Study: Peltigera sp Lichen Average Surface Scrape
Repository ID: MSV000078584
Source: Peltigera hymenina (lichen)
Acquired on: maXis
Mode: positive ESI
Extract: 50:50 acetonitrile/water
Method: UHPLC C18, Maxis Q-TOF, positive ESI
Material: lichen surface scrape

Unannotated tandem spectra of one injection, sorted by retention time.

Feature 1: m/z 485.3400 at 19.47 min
#peak_mz;Abund
226.9508;132
233.1968;75
236.9257;81
280.0885;69
336.2289;81
349.1880;87
364.4271;81
384.2921;81
385.2179;90
410.3293;88
414.6789;88
422.2067;73
427.0174;90
427.4288;92
431.3096;88
441.2919;358
442.2986;222
443.2592;88
443.3012;102
447.2397;81
447.3828;79
452.2795;71
481.2799;108
482.4420;71
483.3448;124
485.3403;999

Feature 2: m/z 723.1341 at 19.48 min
#peak_mz;Abund
102.0476;70
158.9638;71
226.9494;166
261.1279;64
265.9602;70
272.7557;71
294.9500;79
301.1537;70
363.2496;64
363.2919;65
371.1525;65
385.2342;102
386.1711;67
386.2311;83
430.9008;65
433.0184;67
433.1758;67
441.2242;73
441.2890;102
455.2812;65
499.3305;64
515.8973;65
525.3906;70
529.9350;67
581.3787;93
587.1035;70
590.4697;74
652.8933;65
684.9503;65
685.4278;999
686.4289;331
694.4503;68
720.1985;68
720.4457;89
721.4724;70
723.1423;266

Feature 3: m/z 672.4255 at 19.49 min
#peak_mz;Abund
129.9792;93
149.1352;97
158.9652;145
173.0121;105
176.9718;100
193.0570;90
224.9018;105
226.9484;155
251.0701;88
265.9550;107
268.9923;90
300.9728;114
337.1970;133
361.0243;90
362.9279;117
363.2560;150
390.1398;100
393.4688;117
401.9229;190
429.0397;124
429.3077;95
431.0828;109
472.8859;124
537.9080;178
566.9070;102
577.1353;93
609.4237;97
649.4150;107
656.5455;102
668.3428;102
669.4940;181
669.5447;128
669.6520;97
670.4422;121
672.4276;999

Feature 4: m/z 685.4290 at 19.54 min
#peak_mz;Abund
131.0733;21
158.9638;24
173.0780;27
213.9417;22
226.9545;22
243.9437;23
267.1179;23
284.0909;21
300.9494;24
328.2418;21
329.2487;23
342.0258;26
408.1606;25
430.9000;22
435.3300;22
499.3235;24
527.4108;28
527.6211;22
529.3598;23
602.9325;27
605.8928;23
620.4115;28
635.4031;24
641.9672;25
646.7921;23
650.4249;83
650.9254;52
651.4224;25
671.6428;23
677.5140;25
681.5920;22
682.9385;22
683.3453;26
683.4075;62
683.6340;32
685.4342;999

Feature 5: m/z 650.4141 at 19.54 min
#peak_mz;Abund
131.1644;77
158.9646;234
174.9368;75
221.0832;77
226.9533;85
227.1436;81
230.9237;83
237.2238;106
242.9226;79
264.2029;83
265.9820;75
278.1808;83
291.8759;75
311.0036;77
352.3042;79
396.1788;89
446.8836;77
474.1778;90
491.8577;75
498.8915;77
515.9070;141
556.8160;72
582.3859;107
583.4222;74
601.3896;89
612.4360;77
618.4103;77
631.5809;74
633.5432;74
639.3979;90
647.4131;343
647.6681;83
647.9206;85
648.5324;92
648.6052;75
650.4207;999

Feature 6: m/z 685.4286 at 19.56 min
#peak_mz;Abund
150.1343;25
221.9219;22
223.7431;28
226.9513;73
243.1526;25
261.1261;26
265.9630;44
325.1270;24
329.2420;23
341.0249;29
364.2732;23
371.0816;24
481.5576;21
495.3340;23
498.9108;25
516.8245;23
552.4250;22
566.8844;24
574.4442;22
615.1934;22
615.5242;21
616.4764;23
619.4317;23
619.4957;31
621.8163;23
622.9186;25
650.4177;83
650.6154;23
650.9251;41
651.0521;24
658.2119;27
681.5245;24
683.0333;22
683.4177;113
683.5540;27
685.4324;999

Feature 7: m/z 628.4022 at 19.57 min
#peak_mz;Abund
158.9645;123
161.1243;54
173.0887;69
177.1686;59
212.1410;69
216.9293;102
217.0977;65
286.7409;69
310.2955;57
315.2374;52
340.3410;54
349.7392;92
354.8992;55
403.2744;58
411.1746;55
437.2597;69
441.3060;69
466.1387;57
488.8923;59
489.3016;54
526.4523;52
544.3618;69
559.3936;58
561.3270;57
581.1803;71
581.9723;65
591.3533;72
592.8838;75
624.5229;59
625.9155;75
626.6373;55
628.4079;999

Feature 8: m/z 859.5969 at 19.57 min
#peak_mz;Abund
158.9659;67
197.0969;55
198.1352;64
198.9510;50
226.9472;130
235.1717;53
267.2564;49
315.1544;70
324.9584;57
338.1530;48
349.0473;48
369.1785;45
404.0102;45
413.0898;45
420.1136;45
437.1806;61
439.1595;48
439.3014;55
440.2614;45
440.8727;68
441.2935;999
442.3020;373
443.2958;67
451.2059;52
498.9039;60
587.3768;54
609.2593;45
613.4669;52
628.1453;46
680.9957;53
687.4409;45
700.5014;52
705.0601;50
725.4892;55
770.8876;46
843.7695;50

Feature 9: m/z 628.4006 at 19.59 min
#peak_mz;Abund
84.1168;388
135.1216;319
149.0629;474
200.9578;405
203.0539;448
220.9742;379
226.9560;370
227.1200;327
257.0799;465
275.2079;370
311.2991;999
312.3035;353
316.2348;362
338.1275;319
339.2777;405
341.2970;310
377.2261;319
422.9169;319
431.9199;362
467.2568;301
500.3613;353
510.0869;327
528.5598;353
540.1074;370
557.3997;414
559.5241;585
567.4202;336
580.9742;370
585.4780;310
598.3777;388
618.4116;327
624.6288;379
625.4986;362
625.9277;345
626.4407;353

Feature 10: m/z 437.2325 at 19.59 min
#peak_mz;Abund
183.8454;127
184.8940;102
217.0949;92
220.9683;88
228.9444;83
234.8636;106
283.2936;97
285.1760;83
296.3514;132
300.9630;90
315.1441;79
320.0867;88
320.8636;79
329.2457;97
331.0974;99
334.3102;102
337.1657;88
339.3456;90
341.3375;92
351.1627;102
351.8829;113
357.3575;227
358.3450;81
369.2028;69
371.1616;201
372.1591;118
387.3554;132
389.1869;102
399.3512;81
413.4177;86
419.3633;62
434.3223;86
435.1772;134
435.2063;116
435.3219;97
437.2350;999

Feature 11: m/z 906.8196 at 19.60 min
#peak_mz;Abund
158.9625;164
175.9468;102
226.9503;999
227.9538;111
255.0193;98
265.9436;102
281.2738;104
294.1285;107
294.9430;198
307.3192;120
330.2396;102
354.8933;95
362.9292;173
413.2518;116
430.9120;311
441.0637;125
441.2661;129
442.3062;102
480.2658;125
485.3563;114
498.9065;143
566.8950;157
567.9277;95
572.2188;104
634.8720;188
650.3364;129
685.4336;100
702.8411;234
702.8583;127
702.8761;132
758.3729;125
768.8887;104
770.8478;164
838.8489;116
872.8302;104
903.0045;120

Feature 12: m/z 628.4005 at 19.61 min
#peak_mz;Abund
134.0159;60
161.0968;53
175.0322;50
183.0101;57
189.1403;72
265.9570;64
284.9312;52
291.1804;60
341.3748;56
353.9211;59
355.0753;63
357.1335;53
362.9125;64
405.3082;59
425.2826;61
441.3027;97
461.3136;53
475.3461;59
487.2683;56
502.3631;60
541.0940;50
571.0681;53
597.4151;68
622.9023;50
624.2767;55
625.6328;100
625.9355;53
626.4268;94
626.4381;78
626.5065;89
628.4066;999

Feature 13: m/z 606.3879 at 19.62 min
#peak_mz;Abund
151.1407;63
158.9607;107
166.0887;61
173.0811;61
173.1310;73
197.9813;69
200.9564;87
216.9164;72
226.9530;69
233.1985;66
237.1143;70
251.1411;66
261.1266;80
265.9645;109
302.2121;67
338.8531;63
367.1209;63
401.2354;84
401.9438;109
416.9425;72
432.8145;78
441.2860;61
451.2802;64
469.9174;99
470.9346;83
499.2452;67
539.2344;61
549.4083;67
569.8274;63
602.4656;81
603.4113;205
603.5126;72
604.4331;87
604.5007;110
604.5355;84
606.3945;999

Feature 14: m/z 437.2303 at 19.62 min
#peak_mz;Abund
113.0822;60
155.1207;61
196.0648;80
197.9673;71
217.1011;70
225.1510;70
232.9858;86
245.0967;61
261.1877;78
268.8145;101
294.0607;73
315.2981;63
316.7310;60
321.3276;78
351.1595;73
356.8402;60
357.3443;61
358.3721;81
358.7226;81
369.2672;78
371.0593;58
371.1565;76
371.2587;60
419.3723;78
435.2693;66
437.2331;999

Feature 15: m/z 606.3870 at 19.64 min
#peak_mz;Abund
128.9499;536
173.0794;526
174.0807;431
181.9569;526
187.0961;421
214.9573;473
226.9606;547
261.1240;441
267.0884;526
277.1444;421
337.1305;410
362.9232;421
370.8801;526
372.1383;431
376.2000;463
387.2277;441
411.0674;410
441.3023;410
447.9135;410
448.7353;452
451.3109;421
451.3701;557
455.2941;441
467.4092;515
469.9078;557
472.8857;568
514.6165;473
517.8861;463
535.8809;484
540.0541;536
541.1277;505
561.9504;410
585.2684;431
585.3599;494
603.4201;820
604.4034;999

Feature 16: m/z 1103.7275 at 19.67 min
#peak_mz;Abund
220.8701;81
226.9533;85
247.0909;91
294.9301;89
294.9612;87
362.9208;95
381.2885;102
397.1300;85
397.2490;93
420.8882;87
430.9150;118
437.8999;102
441.2508;114
441.2992;298
442.3006;124
443.2783;85
467.7333;97
469.2799;83
490.8692;81
499.9016;83
566.8928;85
584.3839;87
601.1790;91
685.4295;999
686.4277;359
687.4313;193
688.4353;102
690.2289;97
758.7274;93
907.3856;85
922.7865;83
969.7729;87
1038.4631;89
1044.8031;85
1101.6815;114
1103.7385;177

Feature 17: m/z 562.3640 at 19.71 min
#peak_mz;Abund
153.0511;83
155.0818;68
156.9912;92
158.9636;187
194.1170;95
218.9300;84
226.9525;72
228.1996;79
232.1916;75
265.9648;65
294.9400;95
300.9761;88
345.7296;66
362.9303;145
393.2521;79
429.2918;70
430.9174;266
465.3644;86
493.1251;72
493.3682;72
495.2400;81
496.3346;68
498.9001;93
522.4539;88
523.3414;83
525.0183;68
526.8350;77
537.2330;68
559.3923;178
559.5219;102
559.8636;83
560.0708;74
560.3991;165
560.5193;176
562.3704;999

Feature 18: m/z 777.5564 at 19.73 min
#peak_mz;Abund
104.1060;505
118.1210;955
118.1481;637
153.9711;604
158.9641;757
167.0041;439
173.0764;604
177.1116;472
184.0752;768
208.0203;461
226.9491;867
244.9268;450
295.0017;505
296.9980;505
322.9619;483
331.1831;461
362.9209;889
372.1741;626
377.2365;439
401.9317;878
439.1671;538
441.3122;483
495.2888;439
497.3296;571
498.3087;472
503.0398;461
521.3066;571
540.1993;538
544.7422;461
554.3958;494
703.8663;505
704.3998;505
728.9513;472
733.4722;538
775.5246;999
775.6255;494

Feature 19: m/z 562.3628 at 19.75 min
#peak_mz;Abund
216.9260;45
226.9492;97
231.1614;24
266.9651;27
294.9429;41
302.2029;27
310.0694;23
326.7207;32
344.2505;31
360.3354;29
362.9308;111
366.2571;29
378.9038;29
411.1729;30
425.9822;23
427.3060;30
429.3449;26
430.9204;150
430.9838;26
451.8359;27
494.3761;24
516.3615;24
525.4055;26
527.3325;29
551.3863;41
552.3861;28
559.3928;66
559.5123;106
559.8300;23
559.8940;35
560.3925;66
560.4456;23
560.5157;38
560.7015;29
562.3704;999

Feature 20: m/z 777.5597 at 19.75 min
#peak_mz;Abund
117.0277;73
135.0043;96
138.0298;107
147.9771;103
174.9328;103
184.0705;92
226.9488;231
244.2166;96
265.9594;77
294.9327;154
315.2367;86
361.2351;77
362.9193;176
423.2799;83
439.2955;92
441.3002;128
478.9259;77
483.2783;75
495.2837;83
497.3174;96
505.3448;77
531.8624;86
566.8877;150
575.1107;81
575.8364;83
577.5236;94
619.0634;83
639.4950;133
640.2031;77
649.0716;79
687.6432;75
693.5115;75
702.8884;126
775.5225;90
775.8790;81
777.5650;999

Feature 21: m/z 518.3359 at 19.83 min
#peak_mz;Abund
128.9544;444
150.1225;359
158.9596;623
173.0790;623
175.9528;683
203.1823;470
217.1163;452
226.9463;999
227.1989;350
243.9411;572
311.9269;350
316.0981;324
316.9231;384
381.3053;572
385.1689;435
395.2072;341
430.9189;324
431.9175;350
438.3402;444
447.3493;307
449.3342;367
453.8768;341
459.2992;452
468.8906;384
479.3660;350
484.3984;341
497.2739;444
498.3663;410
500.2831;401
501.3209;384
502.4000;333
507.8573;444
515.3544;675
515.8680;452
516.3121;307
516.4637;376

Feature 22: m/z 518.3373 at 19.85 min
#peak_mz;Abund
61.9397;46
123.0987;41
146.1211;49
154.1091;46
165.9611;46
176.0666;53
226.9498;118
232.1277;54
243.9465;55
265.9579;57
272.1181;61
315.1028;66
323.3477;43
343.6783;52
362.9202;46
371.1796;44
385.1958;44
386.3748;77
395.7381;49
404.9331;49
423.3654;43
427.2031;46
472.3195;45
475.3175;48
482.3031;70
494.6903;57
507.8265;70
508.3514;43
508.8811;49
515.2721;56
515.3483;92
515.4153;93
516.4700;47
516.6193;64
518.3450;999

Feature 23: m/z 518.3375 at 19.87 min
#peak_mz;Abund
88.8627;27
107.9669;26
133.0917;28
177.1113;25
179.1114;31
197.9791;25
210.1235;28
226.9506;96
232.1230;31
242.9305;27
243.9505;43
263.2093;35
276.1483;34
311.9190;29
317.9163;31
344.2577;32
388.8591;31
427.3717;34
440.7734;27
450.3858;29
453.3728;31
481.3331;25
487.2592;28
488.3318;26
507.3437;49
507.8490;29
508.3555;28
515.3627;57
515.4527;27
516.3723;97
516.4319;46
518.3437;999

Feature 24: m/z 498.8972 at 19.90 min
#peak_mz;Abund
145.9237;86
158.9645;327
159.9599;83
162.9415;57
197.9762;61
226.9532;882
227.9519;60
230.9372;81
240.2328;60
255.1475;61
270.1515;57
294.9473;80
295.0862;68
345.1073;61
362.9284;141
363.9222;55
390.1747;54
392.8250;68
430.1737;54
430.9211;155
441.3007;81
442.2970;55
456.0930;68
458.9964;72
492.8411;65
495.9788;65
496.2625;65
496.3270;999
496.4324;52
496.8311;381
497.2712;60
497.3326;194

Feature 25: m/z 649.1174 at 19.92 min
#peak_mz;Abund
145.9573;53
158.9605;168
173.0776;50
189.1762;51
216.0119;52
217.1077;62
218.2026;50
226.9515;211
243.9301;60
269.9878;57
337.1157;50
362.9374;67
378.9052;50
379.9097;113
419.2304;71
430.9074;85
435.2909;57
474.9392;52
503.7881;55
509.4032;125
510.4050;190
511.4066;74
572.2208;56
583.9688;53
584.3873;56
584.8734;57
585.4993;51
606.2195;56
629.5917;51
631.4844;59
645.4804;55
645.5460;52
646.5101;97
647.4358;129
647.5148;74
649.1246;999

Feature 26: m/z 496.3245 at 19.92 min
#peak_mz;Abund
54.0854;61
158.9635;187
196.0596;55
226.9515;726
227.9594;145
232.1331;68
269.2263;48
288.1289;74
294.9386;99
319.3120;61
359.0815;74
359.3078;59
362.9287;193
373.7025;60
421.8916;48
422.8979;69
428.2231;59
430.9141;97
441.2827;48
441.3203;55
453.2902;48
455.3239;84
455.8972;51
457.1346;52
475.4101;50
477.3191;72
478.3241;68
493.2125;51
493.3535;50
493.4154;54
493.8481;50
494.3294;74
494.5611;93
496.3308;999

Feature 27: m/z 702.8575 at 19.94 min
#peak_mz;Abund
108.0862;84
158.9642;539
214.1224;95
219.0579;89
226.9503;999
259.0363;74
301.2190;74
307.1723;87
351.7256;111
362.9257;334
366.9211;84
370.1157;82
408.6677;78
423.0801;80
430.9162;711
431.9318;87
476.1609;86
496.3174;87
498.1593;91
498.8991;155
499.9079;76
510.3964;78
526.8857;95
548.5020;78
566.8915;235
615.4150;78
633.1499;109
634.1680;103
634.2051;78
634.8730;122
635.3906;80
648.6262;86
669.8483;78
683.6257;80
685.4796;76
700.4436;103

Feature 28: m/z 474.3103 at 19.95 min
#peak_mz;Abund
187.1250;92
191.1817;74
200.9538;97
221.1426;115
226.9428;74
269.9467;68
270.9651;76
337.1470;140
377.3145;80
405.1227;93
406.7146;105
411.3841;68
431.2826;95
471.0994;60
471.2572;123
471.3297;76
472.0742;70
472.2731;68
472.3555;76
472.4504;76
474.3135;999

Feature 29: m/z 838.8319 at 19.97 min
#peak_mz;Abund
106.0656;75
126.9521;80
129.9862;85
142.9828;89
158.9622;126
173.0764;504
175.1218;126
210.7743;84
226.9489;999
228.9467;77
265.9626;206
294.9323;79
352.8858;129
353.2683;85
362.9236;273
430.9118;490
447.8809;79
456.3022;90
497.7409;90
498.8973;265
505.3450;75
509.3815;119
554.0995;96
566.8880;759
567.8991;109
568.3149;77
568.8823;84
634.8810;302
635.8815;84
702.8641;251
703.8721;77
733.9767;90
770.8441;169
794.8810;84
835.5664;112
837.0684;77

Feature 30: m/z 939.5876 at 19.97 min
#peak_mz;Abund
180.8964;75
226.9499;411
236.1579;58
252.7384;71
265.9576;155
271.2465;71
289.2497;58
311.2841;58
336.9244;87
355.3925;58
362.9299;101
378.8950;96
379.9240;61
407.2198;67
409.3956;58
417.9246;62
430.9205;96
447.9104;64
449.3648;60
451.3617;60
453.3691;71
454.1072;72
457.2673;71
471.2294;72
498.8949;103
507.1183;61
509.3948;333
510.3947;248
511.3942;123
533.3644;62
579.9702;58
702.8687;62
779.8970;78
892.5417;60
937.5920;147
939.5901;999

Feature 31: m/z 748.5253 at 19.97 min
#peak_mz;Abund
153.0497;89
155.1002;100
173.0726;75
226.9501;140
261.2090;93
269.9500;110
272.9870;85
294.9354;164
301.2081;87
305.1623;87
310.9050;85
318.2296;95
362.9301;89
411.8437;160
430.9217;91
440.1850;81
441.3257;93
466.9972;104
496.3232;77
498.4383;100
510.3775;91
552.4890;112
559.3356;77
586.4638;79
597.3004;126
635.8892;79
657.3066;79
685.4260;85
687.2527;89
710.3713;79
725.0424;79
743.9534;104
744.7354;81
745.4753;93
746.5615;87
748.5300;999

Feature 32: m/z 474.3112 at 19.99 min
#peak_mz;Abund
116.0562;87
141.0811;75
158.9693;191
159.9671;77
176.1849;65
200.9525;167
226.9551;154
232.1269;97
255.1406;70
276.2533;61
336.9325;65
339.1317;84
351.1958;85
356.1677;68
396.0378;99
405.1291;108
407.1697;60
407.9532;65
417.2881;60
448.9663;77
456.8361;65
459.4134;70
461.4377;63
463.3294;85
471.1248;82
471.3351;61
471.3874;90
472.2747;60
472.3265;63
472.4217;63
474.3140;999

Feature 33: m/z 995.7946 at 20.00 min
#peak_mz;Abund
158.9647;97
226.9518;375
227.9611;107
228.9448;85
242.9245;87
243.9377;93
264.9356;115
265.9613;201
373.8173;99
422.8604;89
430.9105;195
447.9281;85
462.9739;103
469.9203;138
493.2997;111
498.8927;85
504.9316;91
507.1318;99
509.3963;999
510.3996;215
511.4109;241
513.9249;103
514.8548;89
519.9253;97
527.1753;87
531.0347;87
566.9047;97
634.8990;89
642.2269;87
654.5013;87
778.8342;89
802.5349;87
860.7084;109
925.6431;199
927.6216;105
993.8179;105

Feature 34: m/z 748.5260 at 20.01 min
#peak_mz;Abund
88.9297;21
174.9368;27
226.9478;59
242.9178;21
244.9308;21
265.9585;21
270.9781;24
318.2363;35
331.3757;29
334.8411;25
337.1212;21
362.9317;34
430.9171;82
434.8817;23
450.5348;31
471.9875;33
488.3984;26
490.4199;22
495.3378;25
496.3136;24
496.8095;23
497.1245;28
509.3946;36
523.2870;21
524.2390;22
527.3561;27
608.7525;22
614.8915;21
615.4987;23
709.3639;26
710.3853;33
711.3727;21
744.5285;24
745.4791;40
745.8502;27
748.5271;999

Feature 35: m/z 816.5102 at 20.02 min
#peak_mz;Abund
150.1289;72
151.1451;98
166.0112;88
217.1033;72
226.9539;143
238.8083;81
242.9134;67
259.1835;80
265.9637;70
319.0472;68
328.1157;80
329.2394;77
333.9467;68
362.9305;125
420.8884;78
442.2927;73
442.8747;70
465.2275;72
498.8986;67
519.3193;65
543.3724;65
561.2915;68
632.3716;68
727.5160;72
747.2968;117
748.4180;65
748.5359;999
748.6779;80
749.2350;70
749.5359;456
749.9216;75
750.5209;197
770.5163;127
770.8368;70
774.8150;72
796.7798;65

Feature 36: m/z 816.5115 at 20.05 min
#peak_mz;Abund
129.9934;52
134.9938;48
150.1261;106
158.9645;63
200.9500;64
225.9089;48
226.9505;232
227.9566;49
242.9144;68
265.9586;87
270.1034;44
270.9735;47
281.1124;53
294.9402;47
316.1768;47
339.1773;42
411.1003;44
430.9138;44
472.8892;92
489.3481;54
525.3274;51
543.4592;43
555.8336;44
566.8795;70
610.8820;43
634.9001;44
667.0881;46
685.4619;49
686.8956;43
701.5737;46
748.5280;999
749.5283;500
750.5410;87
751.5429;44
770.5266;65
813.5565;43

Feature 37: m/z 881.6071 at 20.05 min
#peak_mz;Abund
60.9577;52
91.0744;62
135.0030;67
158.9628;124
172.9912;63
192.1786;57
198.9615;52
217.1028;999
218.1076;198
219.1103;56
226.9545;64
265.9612;64
302.2034;58
304.9673;63
306.8819;63
329.2262;92
336.9267;54
349.0124;52
356.9810;54
362.9270;61
397.2958;54
496.3160;62
509.3808;95
509.4196;83
548.5050;56
566.8774;56
741.8641;57
744.8431;67
748.5304;479
749.5356;134
750.5352;76
770.8319;56
811.9848;59
838.8246;56
850.8458;56
881.6161;375

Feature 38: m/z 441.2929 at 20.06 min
#peak_mz;Abund
140.1518;394
153.0510;543
173.0793;307
262.9060;324
273.8974;386
302.9923;429
307.8934;324
315.1510;333
357.8538;307
358.7391;342
371.1647;421
372.1668;386
373.2593;333
396.7169;359
420.3446;447
421.3700;736
423.3410;429
437.2540;307
438.2406;999
438.7994;605
439.1330;333
439.2367;631
439.2905;394

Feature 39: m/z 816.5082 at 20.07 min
#peak_mz;Abund
150.1308;84
193.8923;49
226.9517;106
251.1295;46
261.1405;48
265.9581;46
274.8733;49
330.2491;58
340.2298;51
362.9271;58
363.2771;79
369.0316;50
383.8168;48
430.9198;96
472.9168;49
509.3999;77
518.9882;51
524.9404;48
566.9258;64
586.4594;57
622.8826;59
653.2721;55
677.0737;52
678.3898;56
685.4246;56
744.8452;56
747.2045;48
748.4019;78
748.5323;999
749.5339;520
750.5377;152
751.5546;48
770.5233;65
770.8452;52
771.5251;101
772.5344;53

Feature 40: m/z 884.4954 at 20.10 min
#peak_mz;Abund
158.9607;99
169.8008;91
200.9502;89
217.1041;243
218.1117;228
219.1134;127
226.9464;262
227.9527;101
235.1271;95
242.9209;89
268.9621;120
302.2095;87
362.9366;99
363.2312;87
446.8866;87
469.3004;93
503.2617;108
514.8562;89
561.6819;95
591.2633;163
592.2763;87
595.9536;89
608.8939;118
611.1552;87
729.7288;112
730.5269;91
748.5341;999
749.5380;689
750.5313;319
751.5446;150
815.5145;114
818.5217;87
839.0627;87
843.5772;93
881.6127;338
882.6040;370
